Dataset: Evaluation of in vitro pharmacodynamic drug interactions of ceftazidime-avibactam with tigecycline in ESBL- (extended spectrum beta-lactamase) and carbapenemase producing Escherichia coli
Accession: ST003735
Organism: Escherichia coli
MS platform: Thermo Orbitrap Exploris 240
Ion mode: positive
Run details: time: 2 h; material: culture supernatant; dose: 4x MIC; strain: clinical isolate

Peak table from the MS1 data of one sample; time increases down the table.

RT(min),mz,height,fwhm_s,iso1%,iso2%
8.19,531.277,8.4e5,7,26,-
8.19,211.144,8.3e5,13,-,-
8.19,281.149,6.7e5,10,-,-
8.19,239.139,6.0e5,11,-,-
8.19,171.076,5.7e5,7,-,-
8.22,299.959,1.6e6,3,-,-
8.22,242.938,1.4e6,3,-,-
8.22,297.189,1.1e6,3,-,-
8.22,279.131,8.9e5,4,-,-
8.22,319.171,8.9e5,3,-,-
8.22,233.087,6.7e5,3,-,-
8.22,423.269,6.5e5,4,-,-
8.22,265.116,6.2e5,5,-,-
8.22,231.972,5.7e5,3,-,-
8.24,174.014,6.2e6,5,-,-
8.24,162.998,4.0e6,4,-,-
8.24,184.980,2.6e6,4,-,-
8.24,309.988,2.3e6,5,7,-
8.24,377.976,8.1e5,4,-,-
8.24,445.963,6.6e5,4,-,-
8.24,320.954,6.1e5,4,-,-
8.24,740.763,5.8e5,9,-,-
8.25,352.897,6.2e6,8,5,34
8.25,624.846,5.9e6,7,10,31
8.25,294.939,3.0e6,7,-,-
8.25,614.817,2.3e6,8,-,-
8.25,682.805,1.9e6,8,9,58
8.25,616.814,1.4e6,8,-,-
8.25,750.792,1.4e6,8,-,-
8.25,818.779,1.0e6,7,-,-
8.25,752.789,8.2e5,7,-,-
8.25,64.016,7.9e5,14,-,-
8.25,210.050,6.5e5,9,-,-
8.25,298.025,5.7e5,7,-,-
8.27,556.859,6.7e6,7,8,32
8.27,702.862,4.5e6,6,14,5
8.27,692.833,4.4e6,6,9,27
8.27,160.034,3.6e6,9,6,-
8.27,760.821,3.0e6,6,13,33
8.27,770.849,2.9e6,6,13,5
